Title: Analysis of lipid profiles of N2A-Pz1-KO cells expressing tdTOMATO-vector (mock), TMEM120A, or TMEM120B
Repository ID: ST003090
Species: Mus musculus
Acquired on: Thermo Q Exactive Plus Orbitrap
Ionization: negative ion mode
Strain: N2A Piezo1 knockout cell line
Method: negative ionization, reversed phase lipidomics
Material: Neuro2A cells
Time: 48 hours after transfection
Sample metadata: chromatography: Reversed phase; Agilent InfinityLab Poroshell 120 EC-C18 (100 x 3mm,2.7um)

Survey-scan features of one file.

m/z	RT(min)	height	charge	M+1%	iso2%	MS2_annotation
217.003	6.35	3.5e6	1	7	-
445.187	6.62	2.5e6	1	28	4
239.060	6.93	1.3e6	-	-	-
211.134	7.08	2.3e6	1	13	1	C12H19O3-
445.200	7.70	1.3e6	1	21	-
267.144	7.76	9.0e5	-	-	-
217.003	7.79	1.5e6	-	-	-
347.151	7.83	1.0e6	1	14	5
265.148	7.84	2.5e7	1	13	5
297.153	7.90	2.6e6	1	18	4
217.003	7.99	1.3e6	-	-	-
486.898	8.01	1.0e6	1	14	-
428.874	8.05	2.8e6	1	12	81
488.895	8.06	1.9e6	1	15	81
426.877	8.06	1.4e6	1	11	-
432.868	8.08	1.0e6	1	11	-
309.174	8.09	9.0e5	1	17	-
492.889	8.10	6.9e5	-	-	-
275.169	8.14	1.2e6	1	15	7	C14H27O3S-
279.163	8.17	2.1e6	1	15	6	C13H27O4S-
312.172	8.18	1.3e6	-	-	-
233.155	8.20	2.4e6	-	-	-
257.176	8.21	2.1e6	1	18	-	C14H25O4-
311.169	8.24	8.0e6	1	18	5
494.252	8.24	1.3e6	1	25	5	C22H41NO9P-
277.181	8.33	2.3e6	1	19	2
217.003	8.35	9.4e5	-	-	-
595.288	8.44	8.6e5	1	35	-	LPI 18:2, C27H49O12P [M-H]-
619.289	8.45	6.8e6	1	34	7	LPI 20:4, C29H49O12P [M-H]-
326.187	8.48	1.1e6	-	-	-
568.268	8.50	1.3e6	-	-	-
217.003	8.52	9.3e5	-	-	-
293.179	8.54	3.3e6	1	16	5
526.315	8.56	9.2e6	1	27	5
325.184	8.56	8.5e6	1	19	5
608.318	8.56	7.8e5	1	31	6
269.212	8.65	9.4e5	-	-	-	C16H29O3-
295.228	8.68	1.7e6	1	22	-
424.247	8.68	8.3e5	1	18	-
571.288	8.70	2.2e6	1	27	6	LPI 16:0, C25H49O12P [M-H]-
570.283	8.72	1.1e6	-	-	-
496.268	8.72	8.2e5	1	25	-	C22H43NO9P-
218.031	8.73	6.8e5	-	-	-
653.301	8.77	1.4e6	1	38	9
634.334	8.79	1.1e6	-	-	-
337.205	8.79	9.5e5	-	-	-
552.330	8.80	1.5e7	1	29	5
498.262	8.80	5.2e6	1	27	4	LPE 20:5, C25H42NO7P [M-H]-
526.278	8.80	7.0e5	1	23	26
483.272	8.82	1.4e6	1	21	4	LPG 16:0, C22H45O9P [M-H]-
340.203	8.83	7.9e5	-	-	-
597.304	8.86	1.6e7	1	31	6
621.304	8.86	3.4e6	1	34	-	LPI 20:3, C29H51O12P [M-H]-
307.195	8.86	1.2e6	1	16	5
679.309	8.86	7.4e5	-	-	-
271.228	8.86	7.3e5	1	19	-
303.200	8.86	7.3e5	1	18	-
450.262	8.90	1.9e7	1	24	3	LPE 16:1, C21H42NO7P [M-H]-
339.200	8.90	4.6e6	1	20	5
474.262	8.90	1.7e6	1	27	-	LPE 18:3, C23H42NO7P [M-H]-
381.231	8.90	7.1e5	-	-	-
522.283	8.91	7.1e6	1	28	5	C24H45NO9P-
250.145	8.91	3.6e6	1	15	1
532.265	8.91	1.2e6	1	26	-
218.031	8.91	7.8e5	-	-	-
219.027	8.94	7.9e5	-	-	-
409.236	9.00	1.3e6	1	21	-
218.031	9.00	9.8e5	-	-	-
509.288	9.01	5.1e6	1	29	4
540.330	9.01	2.1e6	1	29	-
218.031	9.08	9.6e5	-	-	-
265.148	9.09	9.9e5	-	-	-
626.346	9.11	9.7e5	1	38	-
578.346	9.12	4.1e6	1	29	5
602.346	9.12	3.2e6	1	31	-	C28H54NNaO9P-
299.223	9.14	9.4e5	1	18	-	C17H31O4-
217.003	9.14	6.9e5	-	-	-
623.320	9.18	3.4e6	1	32	8	LPI 20:2, C29H53O12P [M-H]-
435.252	9.18	2.8e6	1	30	4
351.221	9.18	7.7e5	1	17	15
249.150	9.19	8.3e5	-	-	-	C15H21O3-
265.148	9.21	9.6e5	-	-	-
524.278	9.22	1.5e7	1	29	5	LPE 22:6, C27H44NO7P [M-H]-
500.278	9.23	4.7e7	1	30	4
476.278	9.23	2.7e7	1	24	4	LPE 18:2, C23H44NO7P [M-H]-
582.281	9.23	2.2e6	1	30	6
321.210	9.23	8.0e5	1	18	5
606.281	9.23	7.6e5	1	31	-
1001.567	9.23	7.4e5	1	66	23
977.567	9.23	6.9e5	1	59	21
558.281	9.25	1.3e6	1	33	5
395.247	9.25	7.0e5	1	26	-
464.278	9.32	1.5e6	1	28	4	LPE 17:1, C22H44NO7P [M-H]-
218.031	9.32	7.9e5	-	-	-
628.362	9.36	9.4e5	1	43	-
395.257	9.36	7.4e5	-	-	-
636.349	9.40	2.1e6	1	30	7
554.346	9.41	4.8e7	1	28	5
1049.680	9.41	9.7e5	1	44	16
540.330	9.41	8.9e5	1	31	-
480.309	9.43	7.4e5	1	25	-
599.320	9.44	2.2e7	1	30	6	LPI 18:0, C27H53O12P [M-H]-
264.160	9.44	1.6e6	1	17	-
604.361	9.44	1.6e6	1	36	-
1075.698	9.44	1.1e6	1	56	23
213.186	9.45	1.5e6	1	16	-
526.293	9.47	1.5e7	1	32	5	LPE 22:5, C27H46NO7P [M-H]-
473.282	9.48	6.9e6	1	29	5
305.195	9.48	1.1e6	1	16	-
524.299	9.50	8.9e6	1	28	-	LPS 18:0, C24H48NO9P [M-H]-
337.238	9.50	1.3e6	1	18	-
281.173	9.50	1.2e6	1	15	-
200.174	9.51	3.4e6	1	8	-
452.278	9.52	4.9e6	1	23	4	LPE 16:0, C21H44NO7P [M-H]-
297.243	9.54	1.5e6	1	19	-	C18H33O3-
973.630	9.55	8.4e5	1	50	19
502.293	9.58	2.2e7	1	28	5	LPE 20:3, C25H46NO7P [M-H]-
511.304	9.58	1.7e6	1	27	6	LPG 18:0, C24H49O9P [M-H]-
625.336	9.58	1.6e6	1	30	-	LPI 20:1, C29H55O12P [M-H]-
584.296	9.58	8.4e5	1	31	-
333.220	9.58	7.0e5	1	16	35
1023.645	9.59	6.9e5	1	67	26
587.405	9.61	4.6e6	1	32	7
269.212	9.61	1.1e6	1	18	-	C16H29O3-
580.362	9.62	6.3e7	1	31	6
1101.713	9.62	1.4e6	1	62	21
506.325	9.62	9.6e5	1	25	-
662.365	9.64	2.9e6	1	30	7
566.346	9.64	1.3e6	1	29	4	LPC 18:1, C26H52NO7P [M+HCOO]-
550.314	9.64	7.1e5	-	-	-
743.399	9.69	7.8e5	1	38	10
490.293	9.71	8.1e5	1	31	-	LPE 19:2, C24H46NO7P [M-H]-
485.337	9.73	1.5e6	1	28	-
478.294	9.75	1.1e8	1	26	4
999.645	9.75	2.1e6	1	62	20
560.297	9.76	3.8e6	-	-	-
957.599	9.76	2.8e6	1	52	15
981.599	9.76	9.1e5	1	48	-
979.581	9.76	8.1e5	1	51	-
585.340	9.77	1.1e6	1	32	-
561.300	9.80	1.0e6	-	-	-
959.651	9.82	8.2e5	1	52	21
552.309	9.82	7.8e5	1	27	-	LPE 24:6, C29H48NO7P [M-H]-
642.300	9.82	7.2e5	-	-	-
540.367	9.83	1.5e7	1	30	5
437.267	9.83	1.1e6	-	-	-	LPA 18:0, C21H43O7P [M-H]-
614.404	9.87	2.4e6	1	32	7
622.370	9.89	7.9e5	-	-	-
225.186	9.90	7.5e5	1	17	-
528.309	9.91	7.0e6	1	29	5	LPE 22:4, C27H48NO7P [M-H]-
213.186	9.96	1.0e6	-	-	-
438.299	9.97	3.8e6	1	22	3
606.377	9.98	1.3e6	1	35	8
211.134	9.98	7.9e5	1	13	-	C12H19O3-
566.383	10.04	5.7e6	1	30	5
504.309	10.12	1.2e7	1	28	4	LPE 20:2, C25H48NO7P [M-H]-
586.312	10.12	9.1e5	1	30	6
464.315	10.18	1.1e6	1	30	-
695.313	10.19	4.7e6	1	39	10
299.202	10.19	9.1e5	1	23	-
437.291	10.24	1.0e6	1	19	-
241.217	10.25	2.7e6	1	17	2
239.202	10.25	1.4e6	1	17	-
218.031	10.25	1.3e6	-	-	-
219.028	10.28	1.0e6	-	-	-
582.378	10.29	2.1e7	1	32	6	LPC 18:0, C26H54NO7P [M+CH3COO]-
664.380	10.31	1.7e6	1	35	7	C39H47FN7O2-
480.309	10.43	1.1e7	1	27	4
530.325	10.43	2.1e6	1	31	5	LPE 22:3, C27H50NO7P [M-H]-
754.490	10.43	1.4e6	1	41	11
562.313	10.43	7.2e5	1	29	-
608.393	10.45	6.6e6	1	35	7
228.205	10.48	3.1e6	1	8	-
227.202	10.49	2.0e7	1	0	1
218.031	10.49	1.2e6	-	-	-
309.205	10.50	7.9e5	1	19	-
277.217	10.56	8.4e6	1	20	2	C18H29O2-
301.217	10.56	3.4e6	1	21	3	C20H29O2-
506.325	10.57	1.8e7	1	27	5
389.291	10.59	2.9e6	1	25	3
780.505	10.60	7.0e5	1	46	-
588.328	10.62	1.4e6	-	-	-
568.398	10.73	6.5e6	1	33	6
642.435	10.74	6.9e5	1	36	8
218.031	10.75	1.2e6	-	-	-
307.228	10.78	1.9e6	1	21	3
253.217	10.80	3.7e7	1	17	1
415.306	10.80	3.3e6	1	26	3
335.220	10.80	1.5e6	1	21	-
359.242	10.80	1.5e6	1	19	-
358.245	10.80	7.6e5	1	19	38
449.348	10.82	6.8e6	1	25	4	C24H49O7-
465.304	10.82	1.7e6	1	30	7
466.330	10.85	3.1e6	1	25	3
532.341	10.85	2.7e6	1	28	5	LPE 22:2, C27H52NO7P [M-H]-
241.217	10.96	6.9e6	1	16	2
475.364	11.01	1.4e6	-	-	-
433.257	11.01	1.2e6	1	25	-
327.233	11.02	1.4e7	1	22	3
265.148	11.02	8.4e5	-	-	-
409.236	11.02	6.7e5	1	24	-
385.236	11.03	1.9e6	1	28	3
408.261	11.03	1.6e6	1	21	41
279.225	11.03	8.4e5	1	19	-
303.233	11.05	4.8e7	1	21	2	C20H32O2 [M-H]-
385.257	11.05	4.5e6	-	-	-
279.233	11.06	1.3e8	1	20	2
361.236	11.06	4.9e6	1	21	3
409.257	11.06	3.3e6	1	20	3
341.250	11.06	1.2e6	1	19	36
384.261	11.08	2.3e6	-	-	-
559.473	11.08	1.0e6	1	45	9	C36H63O4-
375.221	11.08	8.9e5	-	-	-
386.261	11.09	9.0e5	1	14	-
279.225	11.09	8.9e5	1	19	-
443.239	11.12	1.1e6	1	26	-
610.409	11.16	8.1e5	1	34	8
267.233	11.17	3.3e6	1	20	2
329.249	11.26	9.4e6	1	24	3	C22H34O2 [M-H]-
636.425	11.26	6.8e5	-	-	-
283.264	11.34	3.2e6	1	22	-
255.103	11.38	1.8e6	-	-	-
255.364	11.38	1.3e6	1	30	-
615.458	11.40	2.5e6	1	42	-
262.038	11.40	1.2e6	-	-	-
261.041	11.40	9.1e5	-	-	-
430.264	11.40	8.2e5	-	-	-
491.359	11.40	7.5e5	-	-	-
255.233	11.41	7.2e8	1	17	1
533.455	11.41	4.4e6	1	46	7
219.027	11.41	2.0e6	-	-	-
697.462	11.41	1.2e6	-	-	-
263.034	11.41	7.6e5	-	-	-
511.473	11.42	1.9e7	1	37	7
315.254	11.42	2.6e6	1	12	14	C18H35O4-
218.031	11.42	2.0e6	-	-	-
217.035	11.42	1.1e6	-	-	-
255.242	11.44	1.9e6	1	14	83
389.249	11.44	8.0e5	-	-	-
337.236	11.45	3.0e7	1	19	2
534.356	11.45	5.1e6	1	31	6	LPE 22:1, C27H54NO7P [M-H]-
351.221	11.45	4.2e6	1	16	5
417.322	11.45	3.6e6	1	23	-
255.239	11.45	3.2e6	1	27	48
316.254	11.45	2.0e6	1	18	87
839.496	11.45	1.2e6	1	42	-
420.242	11.45	9.5e5	-	-	-
388.253	11.45	8.0e5	-	-	-
255.189	11.45	7.0e5	-	-	-
317.250	11.46	8.8e6	1	20	-
361.257	11.46	6.0e6	1	18	-
360.261	11.46	2.9e6	1	17	37
613.541	11.46	1.2e6	1	44	-
616.360	11.46	7.4e5	1	32	-
255.227	11.48	4.1e6	1	19	-
419.239	11.49	4.1e6	-	-	-
501.242	11.49	1.3e6	1	30	-
255.363	11.51	1.5e6	-	-	-
319.246	11.51	9.0e5	-	-	-
293.249	11.52	1.1e6	1	25	-
415.354	11.55	1.2e6	1	30	-
387.252	11.55	1.0e6	-	-	-
288.292	11.56	7.0e6	-	-	-
537.488	11.56	4.9e6	1	42	8
641.474	11.56	1.0e6	1	50	-
305.248	11.57	2.1e7	1	21	-
559.471	11.57	1.9e6	1	45	-
560.372	11.57	7.1e5	1	38	-
281.240	11.59	2.2e6	1	20	-
281.257	11.59	2.2e6	1	19	-
343.266	11.60	5.6e6	1	21	2
281.241	11.60	2.6e6	1	17	-
587.504	11.60	8.5e5	1	34	-
563.504	11.62	8.3e6	1	38	9	C36H67O4-
289.296	11.62	1.4e6	1	11	-
411.273	11.62	8.5e5	-	-	-
443.338	11.62	6.8e5	-	-	-
281.249	11.63	3.6e8	1	19	2
363.251	11.63	1.8e7	1	23	2	C20H36NaO4-
445.255	11.63	2.9e6	1	23	4
667.489	11.63	1.4e6	1	40	12
341.270	11.63	6.9e5	-	-	-	C20H37O4-
387.273	11.64	7.9e6	1	23	3
377.236	11.64	3.1e6	1	25	-
585.486	11.64	2.7e6	1	42	11
342.269	11.64	1.3e6	-	-	-
297.280	11.64	1.1e6	-	-	-
386.277	11.66	4.2e6	1	22	43
281.255	11.66	1.1e6	-	-	-
345.262	11.66	9.7e5	1	23	-
281.242	11.67	1.7e6	-	-	-
699.616	11.67	1.0e6	1	41	20
834.305	11.67	7.4e5	1	44	-
527.257	11.68	7.3e5	1	34	-
477.379	11.70	7.0e6	1	31	6
331.264	11.73	7.9e6	1	27	2
608.393	11.73	1.6e6	1	35	6
794.521	11.81	2.1e6	1	48	11
269.249	11.84	8.5e6	1	18	2
203.033	11.88	9.3e5	-	-	-
1354.784	11.92	2.5e6	1	75	32
706.901	11.92	7.6e5	2	69	-
307.264	11.95	1.7e7	1	22	2
389.267	11.95	1.2e6	1	26	3
820.536	11.95	1.1e6	1	48	12
413.289	11.95	9.5e5	1	24	-
295.264	12.00	3.3e6	1	20	2
1151.708	12.00	2.6e6	1	65	25
203.033	12.09	1.1e6	-	-	-
305.023	12.12	7.8e5	-	-	-
223.020	12.13	6.9e5	-	-	-
538.411	12.14	8.5e5	1	45	-
311.295	12.16	9.0e5	-	-	-
283.264	12.17	4.1e8	-	-	-
389.289	12.19	6.4e6	1	20	3
745.503	12.19	3.1e6	1	47	12	PG 34:2, C40H75O10P [M-H]-
284.257	12.19	8.9e5	-	-	-
427.283	12.19	7.1e5	1	37	-
333.280	12.20	2.5e6	1	27	-
283.416	12.20	1.9e6	1	22	-
344.285	12.21	3.3e6	-	-	-
217.035	12.21	1.1e6	-	-	-
379.252	12.23	7.1e6	1	20	6
447.270	12.23	4.4e6	-	-	-
323.295	12.23	1.7e6	1	23	-
284.259	12.23	1.5e6	-	-	-
283.251	12.23	1.5e6	-	-	-
753.526	12.23	1.3e6	-	-	-
365.267	12.24	4.1e7	1	21	2
567.536	12.24	3.6e7	1	39	9	C36H71O4-
345.282	12.24	1.4e7	1	21	11
589.517	12.24	9.4e6	1	40	8	C36H70NaO4-
671.520	12.24	3.0e6	1	46	-
218.031	12.24	1.7e6	-	-	-
219.027	12.24	1.5e6	-	-	-
417.281	12.24	1.1e6	-	-	-
539.504	12.24	7.1e5	1	52	-
283.264	12.26	9.3e8	1	20	2
343.285	12.26	3.2e6	-	-	-	C20H39O4-
319.241	12.26	2.1e6	1	16	34
416.284	12.26	1.2e6	-	-	-
262.038	12.26	1.1e6	-	-	-
381.241	12.26	7.4e5	-	-	-
895.774	12.26	7.3e5	1	63	-
325.311	12.27	3.2e6	1	23	-
448.274	12.27	1.3e6	-	-	-
283.273	12.28	5.5e6	1	19	-
807.504	12.28	1.2e6	1	47	17	PI 32:1, C41H77O13P [M-H]-
832.289	12.30	1.1e6	-	-	-
529.273	12.30	1.0e6	-	-	-
220.027	12.30	6.8e5	-	-	-
388.292	12.31	3.2e6	1	19	-
393.268	12.31	1.0e6	-	-	-
283.278	12.32	1.1e6	-	-	-
819.519	12.34	2.5e6	1	53	-	PG 40:7, C46H77O10P [M-H]-
283.114	12.34	1.4e6	-	-	-
593.551	12.37	2.1e6	1	42	9	C38H73O4-
719.488	12.37	2.1e6	1	51	-	PG 32:1, C38H73O10P [M-H]-
732.483	12.37	1.3e6	-	-	-	PS 32:1, C38H72NO10P [M-H]-
615.533	12.37	9.5e5	1	36	-	C38H72NaO4-
881.522	12.37	7.2e5	-	-	-
771.520	12.38	1.6e6	1	47	13
283.111	12.38	8.0e5	-	-	-
392.286	12.38	7.7e5	1	15	-
309.280	12.39	5.1e7	1	21	2
833.520	12.39	5.0e6	1	49	17	PI 34:2, C43H79O13P [M-H]-
371.297	12.39	1.1e6	1	22	20
405.268	12.39	7.1e5	-	-	-
414.308	12.41	7.3e5	1	30	47
857.522	12.42	4.4e6	1	52	12
391.283	12.42	2.8e6	-	-	-
415.304	12.44	1.5e6	1	23	-
519.348	12.44	1.2e6	-	-	-
1382.814	12.44	8.7e5	1	86	39
806.500	12.45	7.5e5	-	-	-	C44H73NO10P-
459.327	12.46	3.9e6	1	38	5
828.564	12.46	2.0e6	1	46	16
907.537	12.48	1.1e6	1	61	-	PI 40:7, C49H81O13P [M-H]-
619.435	12.48	6.8e5	1	35	-
339.327	12.49	8.1e5	1	24	-
1179.738	12.49	8.0e5	1	61	28
883.537	12.51	1.7e7	1	52	-
965.541	12.51	1.6e6	1	58	-
758.500	12.53	1.1e6	-	-	-	PS 34:2, C40H74NO10P [M-H]-
753.544	12.53	7.5e5	1	44	-
733.551	12.55	1.6e6	1	52	-	C39H78N2O8P-
822.553	12.55	1.1e6	1	49	14
740.547	12.56	7.0e6	1	43	11
335.295	12.58	4.3e6	-	-	-
635.453	12.58	1.6e6	1	46	10
818.518	12.58	1.2e6	-	-	-
736.514	12.59	8.7e6	1	43	11	PC 28:0, C36H72NO8P [M+CH3COO]-
297.280	12.59	2.3e6	1	26	-
666.471	12.62	1.7e6	1	33	-
855.540	12.62	1.4e6	-	-	-
336.299	12.62	1.0e6	1	14	-
809.520	12.62	8.3e5	-	-	-	PI 32:0, C41H79O13P [M-H]-
645.450	12.65	7.0e5	1	44	-	PA 32:1, C35H67O8P [M-H]-
773.536	12.66	1.9e7	1	49	13	PG 36:2, C42H79O10P [M-H]-
843.543	12.67	1.2e6	1	54	-	C45H80O12P-
